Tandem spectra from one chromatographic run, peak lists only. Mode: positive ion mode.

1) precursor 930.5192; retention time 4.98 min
mz = [133.080, 177.105, 89.056, 124.075, 144.071, 146.087, 188.096, 166.083, 221.129, 102.063, 210.107, 155.093, 232.119, 175.090, 928.991, 168.101, 199.119, 131.063];
i = [100, 58, 40, 28, 26, 20, 18, 17, 16, 14, 13, 11, 9, 9, 8, 7, 7, 7];

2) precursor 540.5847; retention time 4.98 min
mz = [133.080, 89.056, 124.076, 102.064, 177.105, 73.026, 146.087, 87.040, 80.051, 144.070, 58.041, 155.091, 174.067, 196.077, 221.128, 161.057, 481.240, 168.100];
i = [100, 65, 45, 41, 37, 28, 21, 20, 17, 15, 13, 10, 9, 8, 8, 7, 7, 6];

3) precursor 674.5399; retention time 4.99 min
mz = [133.081, 89.057, 177.105, 124.076, 102.064, 146.089, 144.071, 73.026, 87.041, 80.052, 166.084, 188.096, 168.101, 221.130, 155.094, 134.084, 131.065, 117.087];
i = [100, 54, 46, 39, 38, 26, 20, 16, 13, 13, 13, 10, 10, 10, 9, 7, 7, 6];

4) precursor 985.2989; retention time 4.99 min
mz = [133.081, 177.105, 89.057, 166.082, 146.088, 144.072, 124.077, 221.131, 168.101, 155.093, 175.091, 199.120, 102.064, 221.111, 188.098, 134.085, 210.108, 178.109];
i = [100, 46, 22, 21, 21, 20, 19, 13, 13, 13, 11, 11, 10, 7, 7, 7, 7, 7];

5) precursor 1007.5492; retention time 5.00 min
mz = [133.081, 1007.541, 177.106, 89.056, 124.077, 166.083, 144.071, 221.131, 210.107, 146.089, 188.095, 155.092, 102.065, 131.065, 117.087, 168.101, 175.087, 199.115];
i = [100, 62, 62, 39, 35, 35, 23, 21, 18, 16, 15, 14, 13, 12, 11, 9, 9, 9];

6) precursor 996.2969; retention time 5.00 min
mz = [133.081, 996.284, 177.106, 166.084, 89.057, 144.072, 188.096, 146.088, 155.094, 221.131, 124.076, 102.063, 232.121, 175.088, 265.152, 87.042, 168.100, 210.110];
i = [100, 57, 52, 37, 34, 28, 26, 26, 26, 25, 24, 21, 16, 14, 11, 9, 9, 8];

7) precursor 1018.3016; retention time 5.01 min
mz = [133.080, 177.105, 1018.296, 89.056, 166.084, 144.073, 188.096, 146.088, 124.075, 155.093, 102.064, 221.123, 168.101, 232.124, 117.087, 265.155, 87.041, 210.106];
i = [100, 73, 68, 43, 30, 28, 28, 27, 25, 18, 16, 16, 15, 15, 15, 15, 13, 12];

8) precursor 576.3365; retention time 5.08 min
mz = [133.084, 89.058, 177.110, 124.078, 146.089, 102.065, 144.074, 73.027, 80.053, 166.086, 196.082, 58.042, 87.042, 174.067, 137.060, 569.302, 207.048, 525.277];
i = [100, 67, 50, 49, 30, 29, 27, 18, 18, 16, 11, 11, 10, 10, 8, 8, 8, 7];

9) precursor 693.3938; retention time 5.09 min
mz = [133.084, 177.109, 102.065, 89.058, 124.078, 144.073, 146.093, 166.087, 188.100, 80.054, 87.042, 221.131, 137.061, 134.086, 131.069, 232.126, 613.327, 276.152];
i = [100, 49, 46, 46, 43, 36, 26, 25, 16, 14, 12, 12, 11, 11, 10, 10, 9, 9];

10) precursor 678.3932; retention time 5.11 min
mz = [133.083, 102.065, 89.058, 124.078, 177.108, 166.087, 144.074, 146.090, 155.097, 73.027, 87.042, 221.126, 657.358, 168.102, 232.126, 190.116, 131.067, 58.041];
i = [100, 48, 43, 38, 36, 35, 23, 20, 18, 18, 14, 14, 13, 13, 11, 10, 10, 10];

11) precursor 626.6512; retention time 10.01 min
mz = [623.030, 624.032, 541.006, 625.034, 190.902, 542.005, 477.992, 623.100, 476.994, 478.988, 622.021, 540.014, 559.015, 456.993, 351.956, 479.993, 560.016, 475.997];
i = [100, 74, 11, 7, 7, 6, 5, 5, 4, 4, 4, 4, 4, 4, 3, 3, 3, 3];

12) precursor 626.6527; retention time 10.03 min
mz = [623.030, 624.033, 541.010, 190.901, 542.009, 559.019, 625.028, 478.986, 331.956, 393.976, 478.000, 477.002, 622.031, 479.992, 191.903, 560.023, 247.929, 415.964];
i = [100, 70, 13, 12, 9, 7, 6, 5, 5, 5, 5, 5, 5, 4, 4, 3, 3, 3];

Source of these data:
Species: Homo sapiens
Acquired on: impact
Study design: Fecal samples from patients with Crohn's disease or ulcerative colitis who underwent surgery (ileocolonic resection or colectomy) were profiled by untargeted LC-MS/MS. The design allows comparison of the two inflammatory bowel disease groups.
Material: feces
Clinical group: Crohn's disease
Treatment: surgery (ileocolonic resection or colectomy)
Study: SEED Grants - IBD Fecal
Keywords: GNPS, IBD, Fecal, Metabolomics
